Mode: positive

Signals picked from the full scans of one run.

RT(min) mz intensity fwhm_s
7.47 785.584 6.1e3 9
7.47 735.392 5.9e3 2
7.47 766.568 4.5e3 3
7.47 453.156 4.3e3 4
7.47 452.171 3.9e3 4
7.47 382.165 3.6e3 3
7.47 833.587 3.3e3 5
7.47 497.153 3.3e3 5
7.47 742.535 3.1e3 7
7.47 410.255 2.4e3 3
7.47 424.170 2.4e3 3
7.47 754.536 8.3e3 3
7.47 756.546 6.9e3 4
7.47 247.167 4.1e3 7
7.47 419.203 3.2e3 3
7.47 259.170 3.1e3 3
7.47 269.227 3.1e3 3
7.47 383.167 3.1e3 2
7.47 115.053 2.7e3 3
7.47 813.623 2.5e3 8
7.48 824.553 3.4e3 8
7.48 770.590 2.6e3 3
7.48 584.407 4.7e3 2
7.48 744.579 4.6e3 3
7.48 354.282 3.9e3 6
7.48 560.409 3.6e3 6
7.48 280.095 3.2e3 20
7.49 306.249 5.0e3 4
7.49 562.425 1.8e4 3
7.49 679.418 4.9e3 2
7.49 111.091 2.4e3 3
7.50 378.297 4.7e3 5
7.50 217.104 5.9e3 5
7.50 229.142 4.2e3 5
7.50 639.285 2.4e3 9
7.50 460.269 2.4e3 24
7.50 163.098 2.4e3 13
7.51 321.214 1.2e4 2
7.51 280.099 7.2e3 3
7.51 100.112 3.2e3 64
7.51 623.315 9.4e3 12
7.51 125.085 6.3e3 37
7.51 768.571 5.1e3 4
7.51 149.081 4.0e3 64
7.51 504.344 4.0e3 16
7.52 343.286 1.0e4 13
7.52 583.323 8.0e3 11
7.52 359.242 2.9e3 11
7.52 256.263 1.1e4 4
7.52 142.983 5.0e3 4
7.52 565.313 4.3e3 12
7.53 166.107 3.2e3 26
7.53 465.257 2.7e3 5
7.54 403.282 8.1e3 2
7.54 381.300 1.2e4 3
7.54 210.128 3.5e3 3
7.54 310.310 2.7e3 8
7.55 352.178 1.8e4 2
7.55 311.152 1.6e4 2
7.55 334.203 7.8e3 2
7.55 293.176 5.7e3 2
7.55 238.222 5.6e3 3
7.55 318.226 5.5e3 3
7.55 255.232 4.0e3 3
7.55 385.347 1.6e4 3
7.55 219.210 1.1e4 4
7.56 742.776 1.1e4 1
7.56 377.185 1.8e4 3
7.56 159.076 1.7e4 3
7.56 753.361 1.5e4 2
7.56 378.184 8.6e3 3
7.56 360.209 7.5e3 3
7.56 755.493 6.7e3 2
7.56 490.218 3.7e3 2
7.56 781.393 3.5e3 2
7.57 804.398 1.1e4 3
7.57 325.138 9.1e3 3
7.57 585.318 4.1e3 3
7.57 529.253 7.4e3 3
7.57 721.556 3.4e3 3
7.58 471.333 3.9e3 27
7.58 757.379 6.8e3 4
7.58 787.408 3.1e3 3
7.58 777.378 2.7e3 3
7.59 259.170 1.5e4 2
7.59 411.181 1.2e4 5
7.59 717.681 8.1e3 1
7.59 245.227 6.8e3 3
7.59 739.401 4.0e3 4
7.59 189.125 3.2e3 3
7.59 653.437 3.2e3 3
7.59 443.120 2.7e3 3
7.59 117.069 2.4e3 3
7.59 164.000 2.4e3 5
7.59 609.484 2.4e3 2
7.59 347.185 2.4e3 4
7.59 782.851 2.1e4 2
7.59 687.388 1.9e4 3
7.59 118.065 1.8e4 4
7.59 766.569 1.7e4 3
7.59 796.589 1.4e4 2
7.59 627.535 1.2e4 27
7.59 605.550 1.2e4 21
7.59 207.137 1.2e4 3
7.59 603.535 1.0e4 26
7.59 876.568 9.9e3 3
7.59 804.550 8.4e3 2
7.59 577.519 7.0e3 21
7.59 341.304 6.6e3 14
7.59 836.612 6.4e3 3
7.59 203.179 6.2e3 3
7.59 128.061 5.9e3 3
7.59 740.554 5.8e3 3
7.59 115.054 5.5e3 3
7.59 793.550 5.4e3 2
7.59 249.185 5.1e3 3
7.59 813.616 5.1e3 35
7.59 131.084 4.9e3 3
7.59 171.116 4.7e3 3
7.59 289.243 4.7e3 3
7.59 135.116 4.4e3 3
7.59 177.164 4.4e3 3
7.59 343.788 4.3e3 46
7.59 878.581 4.1e3 3
7.59 209.154 4.1e3 3
7.59 718.546 4.0e3 1
7.59 191.179 4.0e3 3
7.59 407.258 3.7e3 8
7.59 121.100 3.6e3 3
7.59 703.844 3.5e3 3
7.59 601.520 3.4e3 14
7.59 175.146 3.2e3 3
7.59 91.053 3.2e3 3
7.59 346.273 3.2e3 3
7.59 731.603 3.1e3 18
7.59 147.117 3.0e3 3
7.59 145.101 3.0e3 3
7.59 575.504 3.0e3 10
7.59 193.121 2.9e3 3
7.59 163.147 2.9e3 2
7.59 119.085 2.8e3 3
7.59 808.873 2.8e3 2
7.59 725.830 2.8e3 2
7.59 149.096 2.7e3 2
7.59 105.069 2.7e3 3
7.59 729.585 2.5e3 4
7.59 213.163 2.5e3 2
7.59 395.203 2.5e3 5
7.59 447.248 2.4e3 15
7.59 485.189 2.4e3 4
7.59 137.133 2.4e3 3
7.60 850.553 2.1e4 3
7.60 734.568 1.6e4 36
7.60 184.072 1.1e4 51
7.60 774.612 8.0e3 42
7.60 365.162 7.4e3 4
7.60 675.434 7.0e3 3
7.60 417.199 6.3e3 3
7.60 358.165 5.7e3 3
7.60 223.167 5.4e3 3
7.60 359.166 5.1e3 3
7.60 429.156 3.5e3 6
7.60 400.169 3.4e3 3
7.60 167.106 3.1e3 3
7.60 129.068 2.8e3 3
7.60 151.147 2.8e3 3
7.60 161.096 2.5e3 3
7.60 744.565 8.5e3 3
7.60 814.639 3.2e3 12
7.60 848.548 3.2e3 3
7.60 720.558 3.2e3 3
7.61 480.345 8.3e3 3
7.61 428.173 2.9e3 5
7.62 673.470 5.1e3 3
7.62 657.494 3.2e3 3
7.62 239.234 2.9e3 3
7.63 425.287 8.5e3 3
7.63 415.236 7.8e3 3
7.63 205.632 3.5e3 3
7.63 167.011 2.3e3 10
7.63 229.142 4.3e3 5
7.65 633.520 3.8e3 5
7.65 110.071 2.5e3 2
7.65 472.358 2.4e3 7
7.66 118.122 1.5e4 2
7.66 125.085 5.9e3 8
7.66 383.278 3.9e3 25
7.66 174.128 2.5e3 4
7.66 524.410 2.5e3 4
7.66 353.233 3.9e3 2
7.67 149.081 3.7e3 4
7.67 506.359 3.2e3 4
7.68 182.962 4.9e3 86
7.68 443.215 4.1e3 3
7.69 360.221 1.3e4 3
7.69 376.319 1.2e4 4
7.69 343.286 9.8e3 10
7.69 794.591 1.8e4 3
7.69 361.234 1.5e4 64
7.69 118.065 1.5e4 4
7.69 824.551 1.4e4 3
7.69 413.266 1.4e4 12
7.69 666.482 1.3e4 3
7.69 344.242 1.2e4 3
7.69 790.564 1.0e4 3
7.69 848.540 8.3e3 3
7.69 744.565 7.5e3 3
7.69 175.147 7.2e3 3
7.69 161.132 6.6e3 3
7.69 189.164 6.2e3 3
7.69 303.217 5.8e3 3
7.69 753.580 5.4e3 2
7.69 406.264 5.3e3 35
7.69 193.159 5.2e3 3
7.69 749.510 5.0e3 3
7.69 147.117 5.0e3 3
7.69 163.148 4.5e3 3
7.69 133.101 4.3e3 1
7.69 179.142 4.3e3 3
7.69 689.401 4.3e3 3
7.69 718.576 3.7e3 20
7.69 221.227 3.7e3 3
7.69 546.393 3.7e3 5
7.69 750.535 3.6e3 4
7.69 874.553 3.5e3 3
7.69 455.169 3.4e3 4
7.69 259.242 3.3e3 3
7.69 599.503 3.1e3 5
7.69 365.197 3.0e3 3
7.69 685.388 2.9e3 3
7.69 721.476 2.9e3 2
7.69 543.479 2.8e3 2
7.69 105.069 2.8e3 3
7.69 735.587 2.8e3 6
7.69 865.516 2.7e3 14
7.69 711.540 2.6e3 3
7.69 866.527 2.5e3 7
7.69 91.053 2.4e3 2
7.70 808.871 1.7e4 2
7.70 804.549 1.7e4 3
7.70 707.377 1.6e4 3
7.70 741.537 1.6e4 3
7.70 723.493 1.5e4 3
7.70 742.536 1.4e4 3
7.70 639.390 1.3e4 3
7.70 393.198 1.2e4 3
7.70 740.555 1.2e4 3
7.70 792.585 1.2e4 3
7.70 793.549 1.2e4 3
7.70 816.584 8.8e3 3
7.70 783.074 8.1e3 2
7.70 301.076 8.1e3 9
7.70 818.600 7.5e3 3
7.70 341.159 7.1e3 3
7.70 752.537 6.9e3 37
7.70 830.566 6.9e3 3
7.70 461.188 6.2e3 3
7.70 335.162 5.8e3 4
7.70 822.531 4.5e3 4
7.70 941.611 4.5e3 2
7.70 149.130 4.5e3 2
7.70 860.613 4.4e3 3
7.70 207.173 4.2e3 3
7.70 775.368 4.1e3 3
7.70 338.346 4.1e3 3
7.70 473.141 3.8e3 3
7.70 334.165 3.7e3 4
7.70 405.154 3.6e3 2
7.70 365.201 3.5e3 4
7.70 701.359 3.4e3 3
7.70 321.226 3.3e3 4
7.70 729.524 3.1e3 3
7.70 764.547 2.9e3 3
7.70 119.085 2.8e3 3
7.70 469.231 2.8e3 3
7.70 858.594 2.6e3 3
7.70 625.518 2.6e3 18
7.70 341.163 7.1e3 4
7.70 362.242 4.5e3 7
7.71 425.213 3.2e3 1
7.72 379.282 4.2e3 3
7.72 457.349 3.9e3 3
7.72 247.241 5.4e3 3
7.72 441.251 5.1e3 3
7.72 266.254 3.0e3 4
7.73 340.290 8.2e3 3
7.73 546.488 3.7e3 5
7.73 429.297 1.6e4 3
7.73 407.315 1.4e4 2
7.73 363.264 3.2e3 3
7.73 689.422 2.8e3 2
7.74 353.264 1.7e4 3
7.74 354.283 5.7e3 14
7.74 649.469 5.5e3 3
7.74 185.116 8.3e3 6
7.74 399.258 5.9e3 4
7.74 205.632 5.2e3 3
7.74 498.451 3.6e3 3
7.74 564.908 2.5e3 3
7.74 235.131 2.4e3 2
7.74 336.218 2.4e3 3
7.75 350.256 7.2e3 2
7.75 270.279 3.2e3 2
7.75 133.063 3.2e3 51
7.75 536.403 2.4e3 3
7.76 672.524 3.4e3 3
7.77 735.571 2.8e3 7
7.78 247.167 3.1e3 2
7.78 606.560 2.5e3 4
7.79 766.550 4.4e3 4
7.79 280.095 3.4e3 14
7.79 284.910 3.3e3 38
7.79 381.207 2.3e3 3
7.79 217.104 6.1e3 10
7.79 258.130 2.6e3 9
7.80 210.127 4.1e3 3
7.80 425.215 3.0e3 4
7.81 574.385 6.3e3 4
7.81 584.479 5.2e3 3
7.81 552.404 1.2e4 3
7.81 280.098 3.0e3 3
7.81 770.613 2.8e3 2
7.82 165.989 9.3e3 90
7.82 584.473 4.9e3 4
7.82 331.262 3.9e3 2
7.82 375.227 5.1e3 3
7.82 383.278 3.8e3 2
7.82 721.407 2.5e3 3
7.82 415.215 2.5e3 2
7.82 270.279 2.4e3 2
7.83 98.961 1.5e4 24
7.83 247.244 1.3e4 3
7.83 540.449 6.5e3 3
7.83 744.575 6.4e3 17
7.83 362.237 5.1e3 8
7.83 425.277 4.6e3 2
7.83 391.340 4.2e3 6
7.83 481.205 3.8e3 3
7.83 441.252 2.0e4 3
7.83 376.273 6.1e3 2
7.83 227.627 2.8e3 3
7.83 545.401 2.7e3 3
7.83 628.533 2.6e3 2
7.83 385.268 2.6e3 2
7.83 218.641 2.4e3 3
7.83 577.915 2.4e3 3
7.85 701.504 2.6e3 2
7.85 289.254 9.8e3 3
7.85 494.317 7.4e3 34
7.85 578.417 7.1e3 6
7.85 501.380 4.7e3 3
7.85 496.421 4.6e3 3
7.85 792.568 3.0e3 2
7.85 600.398 2.9e3 3
7.86 345.211 1.4e4 3
7.86 782.851 1.3e4 3
7.86 383.311 7.0e3 2
7.86 876.563 6.1e3 2
7.86 419.213 4.5e3 3
7.86 790.556 3.9e3 9
7.86 691.420 2.7e3 3
7.86 495.248 2.5e3 8
7.86 797.589 2.4e3 10
7.86 487.203 2.4e3 4
7.87 329.232 3.5e3 3
7.87 367.178 3.1e3 2
7.87 816.588 2.9e3 9
7.87 740.533 2.7e3 15
7.87 818.597 2.5e3 6
7.87 457.349 5.9e3 3
7.87 91.008 2.9e3 23
7.88 371.101 6.0e3 2
7.88 355.070 4.7e3 3
7.88 452.393 2.3e3 2
7.88 512.503 1.9e4 4
7.88 559.130 1.0e4 3
7.88 770.592 4.2e3 6
7.88 387.304 2.7e3 2
7.89 197.173 1.9e4 121
7.89 400.304 3.9e3 78
7.89 99.513 1.1e4 22
7.89 433.270 4.4e3 12
7.89 280.095 3.5e3 5
7.89 735.587 3.2e3 7
7.89 369.297 3.1e3 3
7.89 69.994 3.0e3 22
7.89 270.279 2.6e3 3
7.90 484.472 8.3e3 3
7.90 143.959 9.4e3 24
7.90 473.265 6.6e3 11
7.90 167.986 3.5e3 64
7.91 439.340 6.3e3 3
7.91 100.956 5.9e3 24
7.91 383.278 3.8e3 3
7.91 529.373 2.8e3 3
7.91 284.913 2.9e3 2
7.92 91.505 1.4e4 25
7.92 100.510 4.7e3 24
7.92 882.494 3.5e3 16
7.92 280.098 3.4e3 5
